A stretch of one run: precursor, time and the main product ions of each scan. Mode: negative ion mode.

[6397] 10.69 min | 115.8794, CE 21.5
strong (>30%): 99.924
medium (5-30%): 70.435

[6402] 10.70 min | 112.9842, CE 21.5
strong (>30%): 68.994
medium (5-30%): 112.984

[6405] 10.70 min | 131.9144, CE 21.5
strong (>30%): 115.919
medium (5-30%): 99.924 100.932

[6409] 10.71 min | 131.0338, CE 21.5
strong (>30%): 113.925 99.924 87.043
medium (5-30%): 131.034 85.064 98.938
weak (<5%): 85.917 51.008

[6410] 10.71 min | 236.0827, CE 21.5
strong (>30%): 176.024 178.040 70.880
medium (5-30%): 91.930 174.009 103.919 236.083 70.884 145.930 107.925

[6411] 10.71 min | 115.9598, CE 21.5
strong (>30%): 99.924
weak (<5%): 115.957

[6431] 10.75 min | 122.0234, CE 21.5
strong (>30%): 122.024 70.861 94.028
medium (5-30%): 90.157 68.850

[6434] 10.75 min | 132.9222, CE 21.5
strong (>30%): 115.919
medium (5-30%): 132.922 100.932 116.919

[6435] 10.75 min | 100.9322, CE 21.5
strong (>30%): 100.932
weak (<5%): 83.929

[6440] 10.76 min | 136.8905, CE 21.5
strong (>30%): 136.891
medium (5-30%): 93.033
weak (<5%): 51.938 55.909

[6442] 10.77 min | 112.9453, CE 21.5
strong (>30%): 68.994

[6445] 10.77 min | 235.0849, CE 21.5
strong (>30%): 68.970 68.966
medium (5-30%): 145.016 90.932 146.959 202.939 102.932 128.985 132.875
weak (<5%): 220.890

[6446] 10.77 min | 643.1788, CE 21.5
strong (>30%): 158.975 115.920
medium (5-30%): 100.932 263.920 255.049 288.030 616.961 86.056 206.823 202.867

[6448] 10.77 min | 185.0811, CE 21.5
strong (>30%): 156.894 141.091 140.899 185.081
medium (5-30%): 125.096 139.889 127.888 138.890 167.070 117.872

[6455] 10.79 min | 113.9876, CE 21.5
strong (>30%): 68.994 69.998 97.930
medium (5-30%): 113.988
weak (<5%): 100.903 101.922

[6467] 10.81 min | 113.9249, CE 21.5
strong (>30%): 113.925 68.994 69.998
medium (5-30%): 97.930
weak (<5%): 59.049 51.896

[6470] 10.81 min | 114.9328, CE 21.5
strong (>30%): 114.933 99.924
medium (5-30%): 68.994 97.930

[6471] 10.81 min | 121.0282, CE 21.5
strong (>30%): 121.028
medium (5-30%): 70.896 94.028
weak (<5%): 62.020

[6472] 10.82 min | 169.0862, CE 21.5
strong (>30%): 125.096 169.086
medium (5-30%): 125.060 97.065 71.049
weak (<5%): 69.078

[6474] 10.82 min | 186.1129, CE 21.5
strong (>30%): 186.113 125.096
medium (5-30%): 158.892 142.897 141.904
weak (<5%): 142.095 139.888 143.068 109.025 141.867

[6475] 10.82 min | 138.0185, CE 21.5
strong (>30%): 138.019
medium (5-30%): 108.020
weak (<5%): 94.029 60.042 80.893

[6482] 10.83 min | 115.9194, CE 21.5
strong (>30%): 115.919
medium (5-30%): 99.924
weak (<5%): 71.200

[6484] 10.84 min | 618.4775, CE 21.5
strong (>30%): 618.477
weak (<5%): 468.414 433.443 605.374 198.255

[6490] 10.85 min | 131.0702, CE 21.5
strong (>30%): 113.925 99.924
medium (5-30%): 87.044 131.070 85.064

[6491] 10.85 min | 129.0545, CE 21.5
strong (>30%): 99.924 85.028 129.054 84.937
medium (5-30%): 93.868 102.977

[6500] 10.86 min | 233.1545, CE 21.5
strong (>30%): 233.154
weak (<5%): 159.064 188.942 83.049 79.899

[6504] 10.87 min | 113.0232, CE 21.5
strong (>30%): 68.994

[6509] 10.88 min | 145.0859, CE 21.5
strong (>30%): 115.919 100.932
medium (5-30%): 70.076 116.919 101.933 99.924 116.927
weak (<5%): 101.059 70.080

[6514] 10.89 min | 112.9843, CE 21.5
strong (>30%): 68.994
medium (5-30%): 112.984

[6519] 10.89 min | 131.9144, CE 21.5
strong (>30%): 115.919
medium (5-30%): 99.924 100.932

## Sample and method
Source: Solanum lycopersicum
Acquired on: Thermo Q Exactive Plus Orbitrap
Extract: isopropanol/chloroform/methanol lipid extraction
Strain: Moneymaker
Treatment: hypoxia (48 h waterlogging)
Method: C30 reversed phase, negative mode
Material: roots
Title: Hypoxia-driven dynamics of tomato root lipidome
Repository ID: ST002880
